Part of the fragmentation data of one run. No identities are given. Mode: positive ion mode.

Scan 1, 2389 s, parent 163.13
• 57.0706 [2]
• 82.0142 [15]
• 89.0600 [5]
• 100.0245 [21]
• 105.0336 [100]
• 106.0369 [6]
• 123.0402 [2]

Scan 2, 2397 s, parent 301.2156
• 81.0703 [5]
• 95.0858 [4]
• 109.1012 [3]
• 125.0959 [3]
• 147.0800 [3]
• 157.1006 [2]
• 159.1163 [3]
• 177.1269 [3]
• 199.1111 [3]
• 215.1061 [10]
• 219.0280 [5]
• 241.1217 [6]
• 241.1579 [4]
• 255.1736 [2]
• 261.1091 [6]
• 269.0436 [100]
• 269.1034 [2]
• 270.0469 [16]
• 283.0593 [6]
• 283.1685 [13]
• 283.2047 [4]
• 301.2153 [17]

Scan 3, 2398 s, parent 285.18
• 63.0002 [4]
• 98.9844 [4]
• 124.9997 [3]
• 157.0644 [3]
• 160.9761 [5]
• 187.1113 [3]
• 197.0956 [4]
• 199.1113 [15]
• 211.1114 [7]
• 213.1269 [5]
• 215.1062 [10]
• 217.1217 [3]
• 225.1268 [14]
• 229.1218 [10]
• 229.1582 [3]
• 239.1425 [4]
• 243.1376 [5]
• 243.1739 [5]
• 257.1893 [14]
• 267.1736 [34]
• 268.1771 [5]
• 285.1841 [100]

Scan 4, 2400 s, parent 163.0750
• 57.0706 [5]
• 82.0142 [34]
• 83.0859 [2]
• 89.0601 [13]
• 100.0246 [51]
• 105.0336 [100]
• 106.0370 [5]
• 107.0704 [2]
• 118.0349 [3]
• 123.0402 [7]
• 145.0644 [3]
• 163.0749 [48]

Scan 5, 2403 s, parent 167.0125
• 84.9600 [100]
• 102.0221 [3]
• 102.9704 [28]
• 111.0206 [2]
• 120.9807 [6]
• 125.9861 [13]
• 143.9964 [3]

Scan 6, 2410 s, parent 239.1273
• 59.0498 [45]
• 67.0548 [2]
• 69.0704 [3]
• 81.0702 [5]
• 89.0600 [3]
• 91.0544 [5]
• 93.0701 [2]
• 95.0857 [5]
• 103.0754 [3]
• 105.0335 [100]
• 106.0369 [7]
• 107.0854 [3]
• 109.1012 [5]
• 121.1011 [2]
• 123.0439 [2]
• 123.0803 [4]
• 149.0593 [2]
• 163.0748 [92]
• 164.0782 [9]
• 169.1004 [3]
• 196.0197 [3]

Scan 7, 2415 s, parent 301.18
• 81.0704 [8]
• 95.0858 [6]
• 107.0857 [4]
• 109.1013 [3]
• 133.1011 [3]
• 159.1166 [3]
• 171.1165 [3]
• 197.1322 [4]
• 215.1061 [8]
• 219.0280 [4]
• 241.1220 [4]
• 241.1584 [6]
• 255.1735 [5]
• 265.1581 [3]
• 265.1944 [7]
• 269.0438 [100]
• 269.1035 [4]
• 270.0472 [15]
• 283.0595 [7]
• 283.1687 [15]
• 283.2048 [7]
• 301.1794 [9]

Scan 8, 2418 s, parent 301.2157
• 81.0703 [5]
• 95.0858 [4]
• 109.1012 [2]
• 120.0443 [3]
• 133.1009 [3]
• 195.1165 [3]
• 197.1321 [3]
• 209.1320 [3]
• 213.1268 [2]
• 215.1060 [4]
• 223.1476 [2]
• 241.1217 [3]
• 241.1580 [4]
• 255.1736 [4]
• 265.1580 [2]
• 265.1943 [5]
• 269.0437 [100]
• 270.0471 [16]
• 283.0593 [7]
• 283.1687 [9]
• 283.2048 [7]
• 301.2154 [12]

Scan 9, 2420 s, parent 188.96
• 103.9559 [2]
• 106.9047 [97]
• 125.0960 [3]
• 147.9308 [100]
• 149.0230 [68]
• 165.9413 [3]
• 173.0833 [3]

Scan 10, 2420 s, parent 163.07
• 57.0706 [9]
• 82.0142 [67]
• 83.0859 [4]
• 89.0600 [23]
• 100.0245 [100]
• 101.0962 [2]
• 105.0336 [68]
• 106.0369 [3]
• 107.0704 [4]
• 117.0699 [2]
• 118.0349 [8]
• 119.0540 [3]
• 123.0402 [17]
• 145.0644 [4]

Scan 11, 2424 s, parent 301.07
• 81.0703 [8]
• 95.0858 [7]
• 109.1012 [5]
• 120.0443 [8]
• 133.1011 [4]
• 159.1164 [4]
• 165.0542 [6]
• 183.1165 [4]
• 195.1165 [4]
• 197.1320 [5]
• 209.1319 [5]
• 215.1060 [4]
• 241.1580 [9]
• 255.1737 [9]
• 265.1579 [6]
• 265.1945 [10]
• 269.0437 [100]
• 270.0471 [14]
• 283.0594 [8]
• 283.1686 [15]
• 283.2048 [10]
• 301.0706 [5]

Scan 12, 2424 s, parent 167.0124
• 84.9601 [100]
• 102.0221 [3]
• 102.9704 [22]
• 120.9808 [5]
• 125.9861 [12]
• 143.9965 [3]

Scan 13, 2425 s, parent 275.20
• 67.0548 [26]
• 81.0703 [38]
• 91.0546 [31]
• 93.0702 [39]
• 95.0858 [49]
• 99.9872 [38]
• 105.0701 [42]
• 107.0856 [24]
• 109.1013 [39]
• 119.0855 [39]
• 121.1011 [34]
• 133.1009 [46]
• 147.1165 [39]
• 159.1164 [35]
• 161.1320 [30]
• 171.0324 [32]
• 187.1115 [27]
• 201.1270 [25]
• 235.1689 [46]
• 257.1529 [32]
• 257.1893 [31]
• 275.2000 [100]

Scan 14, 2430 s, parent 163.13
• 57.0706 [10]
• 82.0142 [66]
• 83.0859 [5]
• 89.0600 [23]
• 100.0245 [100]
• 105.0336 [61]
• 106.0369 [3]
• 107.0704 [5]
• 107.0857 [2]
• 117.0698 [2]
• 118.0349 [8]
• 119.0540 [3]
• 123.0402 [11]
• 145.0644 [6]

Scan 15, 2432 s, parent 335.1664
• 173.0957 [17]
• 174.0990 [2]
• 243.1737 [100]
• 244.1770 [17]
• 335.1655 [3]

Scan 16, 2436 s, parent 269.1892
• 81.0704 [1]
• 83.0859 [2]
• 95.0858 [1]
• 109.1013 [1]
• 119.0491 [2]
• 145.0644 [1]
• 157.0644 [8]
• 171.0799 [4]
• 185.0955 [2]
• 189.1268 [2]
• 196.0655 [3]
• 199.1112 [38]
• 200.1145 [5]
• 205.0709 [7]
• 213.1268 [12]
• 214.1308 [2]
• 215.1425 [3]
• 227.1424 [8]
• 228.1494 [1]
• 228.2316 [3]
• 241.1579 [3]
• 269.1891 [100]

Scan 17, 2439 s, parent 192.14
• 59.0498 [10]
• 82.0142 [8]
• 86.9930 [3]
• 100.0245 [10]
• 105.0034 [3]
• 107.0856 [3]
• 107.9600 [4]
• 108.9043 [5]
• 110.0088 [67]
• 111.0093 [6]
• 119.0177 [7]
• 119.0491 [49]
• 120.0524 [3]
• 128.0190 [100]
• 129.0195 [9]
• 133.1009 [3]
• 135.1165 [5]
• 146.0294 [4]
• 147.1163 [3]
• 151.0347 [6]
• 174.0545 [4]
• 192.1377 [64]

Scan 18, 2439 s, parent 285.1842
• 157.0644 [5]
• 171.0800 [2]
• 187.1113 [2]
• 197.0956 [3]
• 199.1113 [20]
• 200.1146 [3]
• 211.1112 [7]
• 212.1198 [2]
• 213.1270 [6]
• 215.1062 [4]
• 225.1268 [16]
• 226.1296 [2]
• 229.1218 [5]
• 231.1376 [2]
• 238.1347 [3]
• 239.1426 [5]
• 243.1374 [4]
• 243.1738 [2]
• 257.1893 [6]
• 267.1737 [36]
• 268.1771 [7]
• 285.1841 [100]

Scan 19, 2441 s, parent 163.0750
• 57.0706 [8]
• 82.0142 [66]
• 83.0859 [4]
• 89.0601 [23]
• 100.0246 [100]
• 105.0337 [55]
• 106.0369 [3]
• 107.0704 [4]
• 107.0857 [3]
• 118.0349 [7]
• 123.0402 [15]
• 145.0645 [4]
• 163.0750 [31]

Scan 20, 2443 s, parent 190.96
• 59.0498 [9]
• 82.0143 [3]
• 100.0246 [4]
• 105.9631 [7]
• 108.9043 [82]
• 110.0088 [33]
• 119.0176 [2]
• 119.0491 [20]
• 121.0283 [2]
• 128.0191 [45]
• 145.1009 [2]
• 149.0230 [100]
• 149.9304 [79]
• 149.9523 [3]
• 150.0263 [12]
• 151.0348 [4]
• 173.0957 [2]

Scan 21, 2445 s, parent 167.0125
• 84.0118 [2]
• 84.9601 [100]
• 93.9844 [3]
• 102.0221 [3]
• 102.9704 [30]
• 111.0206 [2]
• 120.9807 [7]
• 121.1011 [2]
• 125.9861 [14]
• 143.9965 [3]

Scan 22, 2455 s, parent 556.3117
• 72.0813 [14]
• 86.0968 [35]
• 119.0490 [3]
• 136.0754 [100]
• 137.0787 [4]
• 151.0749 [4]
• 185.1645 [33]
• 213.1592 [24]
• 235.1435 [48]
• 236.1467 [3]
• 249.1591 [67]
• 250.1633 [6]
• 263.1381 [32]
• 277.1539 [38]
• 278.1578 [4]
• 299.1381 [67]
• 300.1416 [6]
• 303.2055 [5]
• 327.1327 [29]
• 328.1367 [5]
• 331.2004 [7]
• 376.2212 [5]

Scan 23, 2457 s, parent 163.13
• 57.0706 [9]
• 82.0142 [71]
• 83.0859 [4]
• 89.0601 [22]
• 100.0246 [100]
• 105.0336 [53]
• 106.0370 [3]
• 107.0704 [4]
• 107.0856 [3]
• 117.0698 [2]
• 118.0349 [8]
• 119.0540 [3]
• 123.0402 [17]
• 145.0645 [4]

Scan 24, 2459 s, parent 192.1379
• 59.0498 [12]
• 82.0142 [7]
• 86.9931 [4]
• 100.0245 [10]
• 100.0759 [3]
• 101.0074 [3]
• 105.0034 [3]
• 105.9539 [3]
• 107.9599 [4]
• 108.9043 [5]
• 110.0088 [72]
• 111.0092 [7]
• 119.0176 [7]
• 119.0491 [57]
• 128.0190 [100]
• 129.0194 [9]
• 133.1009 [3]
• 146.0294 [4]
• 147.1164 [3]
• 151.0347 [7]
• 174.0546 [5]
• 192.1377 [77]

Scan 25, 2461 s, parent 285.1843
• 95.0859 [3]
• 157.0645 [4]
• 171.0802 [3]
• 187.1114 [3]
• 197.0958 [5]
• 199.1114 [14]
• 205.1219 [3]
• 211.1115 [6]
• 213.1270 [5]
• 215.1062 [8]
• 225.1270 [15]
• 226.1298 [2]
• 229.1219 [9]
• 238.1347 [2]
• 239.1425 [4]
• 243.1376 [5]
• 243.1740 [4]
• 254.1659 [2]
• 257.1894 [8]
• 267.1737 [33]
• 268.1772 [6]
• 285.1842 [100]

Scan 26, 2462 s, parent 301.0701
• 81.0703 [4]
• 95.0857 [4]
• 109.1012 [3]
• 159.0800 [3]
• 171.0799 [5]
• 171.1165 [2]
• 183.1163 [3]
• 195.1163 [3]
• 213.1268 [3]
• 213.1630 [3]
• 215.1060 [4]
• 229.1581 [4]
• 241.1216 [2]
• 241.1579 [9]
• 255.1736 [3]
• 265.1941 [3]
• 269.0436 [100]
• 270.0469 [15]
• 283.0593 [7]
• 283.1685 [9]
• 283.2046 [6]
• 301.0703 [4]

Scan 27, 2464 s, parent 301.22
• 81.0704 [4]
• 95.0859 [6]
• 109.1014 [4]
• 157.1009 [4]
• 171.0800 [7]
• 171.1165 [5]
• 183.1166 [4]
• 185.1319 [4]
• 195.1166 [5]
• 209.1321 [4]
• 213.1633 [7]
• 215.1062 [4]
• 229.1581 [7]
• 241.1581 [12]
• 255.1739 [6]
• 265.1947 [5]
• 269.0438 [100]
• 270.0472 [17]
• 283.0596 [8]
• 283.1689 [11]
• 283.2050 [8]
• 301.2156 [19]

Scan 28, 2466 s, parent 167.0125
• 84.9601 [100]
• 93.9843 [2]
• 102.0221 [3]
• 102.9704 [29]
• 111.0206 [2]
• 120.9808 [7]
• 125.9861 [13]
• 143.9965 [3]

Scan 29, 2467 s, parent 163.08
• 57.0706 [11]
• 82.0142 [64]
• 83.0860 [4]
• 89.0601 [23]
• 100.0246 [100]
• 105.0336 [61]
• 106.0369 [3]
• 107.0704 [4]
• 107.0855 [2]
• 117.0700 [2]
• 118.0349 [7]
• 119.0541 [2]
• 123.0403 [13]
• 145.0645 [5]

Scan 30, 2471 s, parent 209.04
• 84.9601 [100]
• 85.9634 [2]
• 102.9704 [31]
• 120.9807 [8]
• 125.9861 [47]
• 126.9894 [3]
• 143.9964 [11]
• 145.0090 [4]
• 209.0439 [18]

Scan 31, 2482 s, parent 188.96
• 103.9557 [3]
• 106.9047 [100]
• 119.0855 [2]
• 125.0959 [2]
• 147.9307 [95]
• 149.0230 [53]
• 165.9413 [3]
• 188.9574 [3]

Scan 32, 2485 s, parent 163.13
• 57.0706 [7]
• 82.0142 [65]
• 83.0859 [3]
• 89.0600 [18]
• 100.0245 [100]
• 105.0336 [41]
• 106.0370 [2]
• 107.0704 [3]
• 107.0857 [2]
• 117.0698 [2]
• 118.0349 [6]
• 119.0540 [2]
• 123.0402 [14]
• 145.0645 [3]

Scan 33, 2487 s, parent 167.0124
• 84.9601 [100]
• 102.0221 [3]
• 102.9704 [31]
• 107.0856 [2]
• 111.0206 [2]
• 120.9807 [7]
• 124.0868 [2]
• 125.9861 [13]
• 143.9965 [3]
• 149.0230 [2]

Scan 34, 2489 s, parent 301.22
• 81.0704 [4]
• 95.0858 [5]
• 107.0856 [3]
• 109.1014 [3]
• 119.0491 [10]
• 121.1012 [3]
• 133.1009 [3]
• 159.1165 [3]
• 161.0957 [5]
• 183.1164 [3]
• 213.0905 [3]
• 213.1269 [3]
• 241.1582 [7]
• 255.1737 [6]
• 255.2101 [3]
• 265.1576 [4]
• 265.1945 [4]
• 269.0438 [100]
• 270.0471 [16]
• 283.0594 [8]
• 283.1688 [9]
• 283.2048 [7]

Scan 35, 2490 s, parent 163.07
• 57.0706 [10]
• 82.0142 [71]
• 83.0859 [5]
• 89.0600 [24]
• 93.0702 [3]
• 100.0245 [100]
• 105.0336 [60]
• 106.0369 [3]
• 107.0704 [3]
• 107.0856 [3]
• 117.0698 [3]
• 118.0349 [6]
• 119.0540 [3]
• 121.1011 [2]
• 123.0402 [11]
• 145.0644 [5]

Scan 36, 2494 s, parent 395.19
• 81.0704 [3]
• 86.0967 [3]
• 95.0857 [3]
• 149.0958 [3]
• 151.0749 [3]
• 157.0643 [6]
• 171.0798 [4]
• 184.0728 [28]
• 199.1112 [9]
• 213.1268 [3]
• 227.1423 [13]
• 229.1580 [4]
• 241.1580 [8]
• 243.1375 [3]
• 243.1740 [3]
• 269.1891 [100]
• 270.1924 [16]
• 285.1844 [7]
• 287.1996 [31]
• 288.2030 [6]
• 316.2028 [3]
• 355.1076 [5]

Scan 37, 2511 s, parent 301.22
• 81.0703 [6]
• 95.0858 [7]
• 107.0855 [4]
• 109.1012 [5]
• 121.1011 [5]
• 133.1008 [4]
• 145.1007 [4]
• 171.1161 [4]
• 199.1477 [4]
• 209.1316 [4]
• 213.0903 [4]
• 213.1267 [4]
• 213.1632 [3]
• 241.1581 [7]
• 255.1738 [3]
• 255.2100 [9]
• 265.1939 [4]
• 269.0436 [100]
• 270.0469 [17]
• 283.0593 [8]
• 283.1687 [11]
• 283.2047 [10]

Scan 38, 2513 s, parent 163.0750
• 57.0706 [11]
• 73.0290 [2]
• 82.0142 [65]
• 83.0859 [4]
• 84.9601 [2]
• 89.0600 [26]
• 100.0245 [100]
• 105.0336 [62]
• 106.0369 [3]
• 107.0704 [4]
• 107.0857 [4]
• 118.0349 [7]
• 119.0541 [3]
• 121.0648 [2]
• 121.1011 [2]
• 123.0402 [13]
• 145.0645 [5]
• 163.0749 [35]

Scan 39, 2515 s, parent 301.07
• 81.0703 [4]
• 95.0858 [6]
• 109.1013 [4]
• 121.1011 [4]
• 133.1009 [3]
• 145.1009 [3]
• 173.1322 [3]
• 185.1320 [3]
• 199.1475 [3]
• 213.0902 [3]
• 213.1270 [3]
• 213.1633 [3]
• 241.1580 [5]
• 255.1737 [3]
• 255.2101 [6]
• 265.1943 [4]
• 269.0437 [100]
• 270.0471 [15]
• 283.0593 [8]
• 283.1686 [11]
• 283.2047 [9]
• 301.0701 [5]

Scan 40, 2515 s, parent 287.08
• 69.0705 [5]
• 111.1169 [5]
• 145.1009 [3]
• 149.0957 [2]
• 269.0440 [4]
• 269.1529 [100]
• 270.1562 [17]
• 287.0804 [21]

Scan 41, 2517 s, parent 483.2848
• 278.0891 [14]
• 279.0968 [100]
• 280.1004 [12]

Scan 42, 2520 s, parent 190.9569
• 59.0499 [8]
• 82.0142 [4]
• 100.0246 [4]
• 105.9632 [5]
• 106.9047 [2]
• 108.9043 [100]
• 110.0088 [38]
• 119.0176 [3]
• 128.0191 [54]
• 146.0294 [2]
• 149.0231 [80]
• 149.9305 [98]
• 149.9521 [4]
• 150.0263 [11]
• 151.0348 [5]
• 167.9409 [2]
• 190.9568 [2]

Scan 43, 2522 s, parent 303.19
• 69.0704 [5]
• 95.0858 [3]
• 111.1169 [6]
• 147.0801 [3]
• 173.0594 [5]
• 187.0750 [2]
• 205.1218 [3]
• 215.1061 [100]
• 216.1095 [13]
• 229.1218 [10]
• 243.1375 [6]
• 243.1737 [4]
• 257.1893 [3]
• 267.1736 [2]
• 285.1842 [28]
• 286.1876 [5]
• 287.0806 [20]

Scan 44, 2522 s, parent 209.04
• 84.9600 [100]
• 85.9633 [2]
• 102.9704 [27]
• 120.9807 [6]
• 125.9860 [43]
• 126.9893 [3]
• 135.0801 [2]
• 143.9964 [10]
• 145.0090 [5]
• 209.0438 [14]

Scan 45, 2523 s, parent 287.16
• 69.0708 [6]
• 81.0703 [2]
• 95.0858 [2]
• 98.9845 [2]
• 109.1013 [3]
• 111.1169 [6]
• 123.1169 [2]
• 124.9998 [2]
• 145.1008 [4]
• 149.0958 [3]
• 215.1062 [3]
• 216.1096 [9]
• 227.1424 [3]
• 259.0859 [7]
• 269.0438 [8]
• 269.1529 [100]
• 269.2253 [2]
• 270.1562 [18]

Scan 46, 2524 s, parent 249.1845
• 59.0499 [4]
• 79.0547 [4]
• 81.0704 [4]
• 84.9602 [5]
• 95.0858 [5]
• 118.0777 [19]
• 125.9862 [5]
• 133.1010 [6]
• 150.0673 [10]
• 160.1244 [8]
• 161.0957 [100]
• 162.0990 [12]
• 176.1193 [7]
• 179.9904 [4]
• 184.9692 [11]
• 187.0878 [4]
• 196.0929 [6]
• 203.1063 [5]
• 203.1428 [4]
• 231.1012 [7]
• 231.1375 [11]
• 249.1842 [4]

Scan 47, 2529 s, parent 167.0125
• 84.0118 [2]
• 84.9601 [100]
• 93.9844 [2]
• 102.0221 [4]
• 102.9705 [30]
• 111.0207 [3]
• 120.9808 [7]
• 124.0869 [2]
• 125.9861 [13]
• 143.9965 [3]

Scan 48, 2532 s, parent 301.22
• 81.0703 [5]
• 95.0858 [9]
• 107.0857 [4]
• 109.1013 [5]
• 123.1167 [4]
• 133.1009 [5]
• 171.1163 [5]
• 213.0902 [6]
• 215.1062 [5]
• 227.1424 [5]
• 241.1581 [8]
• 242.1659 [9]
• 255.1739 [4]
• 255.2099 [6]
• 265.1580 [5]
• 265.1942 [4]
• 269.0436 [100]
• 270.0471 [15]
• 283.0592 [10]
• 283.1685 [16]
• 283.2046 [9]
• 284.1737 [4]

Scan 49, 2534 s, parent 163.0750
• 57.0706 [10]
• 82.0142 [66]
• 83.0859 [4]
• 89.0600 [22]
• 100.0245 [100]
• 105.0336 [50]
• 106.0369 [3]
• 107.0704 [4]
• 107.0855 [2]
• 118.0348 [8]
• 119.0539 [3]
• 123.0402 [17]
• 141.0503 [2]
• 145.0643 [3]
• 163.0748 [27]

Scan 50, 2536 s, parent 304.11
• 147.0801 [2]
• 173.0594 [5]
• 187.0750 [2]
• 205.1219 [2]
• 215.1062 [100]
• 216.1095 [22]
• 229.1218 [8]
• 243.1374 [3]
• 245.1895 [4]
• 257.1893 [3]
• 285.1841 [22]
• 286.1876 [7]
• 287.0807 [3]

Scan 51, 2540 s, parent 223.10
• 113.9637 [3]
• 141.9583 [3]
• 149.0230 [100]
• 150.0263 [6]
• 171.0743 [2]
• 177.0542 [12]
• 180.0797 [8]

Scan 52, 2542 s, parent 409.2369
• 79.0548 [63]
• 81.0703 [100]
• 91.0545 [81]
• 93.0702 [76]
• 95.0858 [77]
• 105.0700 [59]
• 107.0857 [67]
• 109.1012 [56]
• 117.0699 [99]
• 119.0855 [80]
• 121.0645 [55]
• 159.1166 [54]
• 169.1010 [60]
• 171.1165 [82]
• 183.1168 [83]
• 197.1321 [56]
• 209.1320 [77]
• 221.1315 [54]
• 223.1475 [66]
• 225.1632 [67]
• 243.1735 [62]
• 285.1848 [55]

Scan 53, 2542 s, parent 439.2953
• 81.0703 [2]
• 234.0993 [20]
• 235.1071 [100]
• 236.1107 [10]

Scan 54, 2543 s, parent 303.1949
• 147.0801 [2]
• 173.0594 [5]
• 187.0749 [3]
• 205.1218 [3]
• 215.1061 [100]
• 216.1094 [13]
• 229.1217 [8]
• 243.1374 [4]
• 257.1893 [4]
• 267.1736 [5]
• 285.1841 [25]
• 286.1875 [5]

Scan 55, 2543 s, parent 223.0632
• 56.9655 [2]
• 113.9638 [4]
• 141.9584 [4]
• 149.0231 [100]
• 150.0264 [7]
• 171.0745 [3]
• 177.0543 [13]
• 180.0798 [9]
• 209.0112 [2]
• 223.0629 [2]

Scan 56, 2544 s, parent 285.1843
• 171.0800 [2]
• 183.0800 [5]
• 187.1113 [2]
• 197.0957 [9]
• 199.1113 [16]
• 201.1268 [4]
• 211.1112 [6]
• 213.1268 [11]
• 215.1061 [29]
• 216.1093 [4]
• 225.1268 [26]
• 226.1299 [4]
• 229.1216 [6]
• 238.1346 [3]
• 239.1423 [6]
• 243.1373 [4]
• 254.1657 [11]
• 255.1733 [3]
• 257.1892 [2]
• 267.1735 [37]
• 268.1770 [7]
• 285.1841 [100]

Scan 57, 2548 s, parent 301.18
• 60.0448 [6]
• 81.0704 [4]
• 95.0859 [9]
• 107.0857 [3]
• 109.1013 [5]
• 121.1011 [3]
• 185.1321 [3]
• 213.0904 [5]
• 241.1582 [9]
• 242.1661 [4]
• 253.1581 [3]
• 255.1740 [4]
• 265.1582 [4]
• 269.0438 [100]
• 270.0471 [15]
• 273.1842 [3]
• 283.0594 [9]
• 283.1686 [14]
• 283.2047 [5]
• 284.2942 [11]
• 285.1840 [6]
• 301.1791 [12]

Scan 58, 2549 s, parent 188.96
• 103.9557 [2]
• 106.9046 [98]
• 125.0960 [3]
• 147.9307 [100]
• 149.0230 [55]
• 165.9412 [3]
• 173.0833 [2]
• 188.9573 [2]

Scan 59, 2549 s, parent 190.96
• 59.0498 [9]
• 82.0142 [3]
• 100.0246 [5]
• 105.9631 [5]
• 106.9046 [2]
• 108.9043 [100]
• 110.0088 [31]
• 119.0177 [3]
• 121.0283 [3]
• 128.0190 [45]
• 149.0230 [87]
• 149.9304 [92]
• 149.9528 [2]
• 150.0263 [12]
• 151.0347 [4]
• 167.9408 [2]
• 173.0958 [2]

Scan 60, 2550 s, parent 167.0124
• 84.0117 [2]
• 84.9600 [100]
• 93.9843 [2]
• 102.0220 [4]
• 102.9704 [30]
• 111.0206 [2]
• 120.9807 [7]
• 124.0867 [2]
• 125.9860 [13]
• 143.9964 [3]

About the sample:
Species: Aspergillus wentii
MS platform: Q Exactive
Title: FAC-MS A terreus
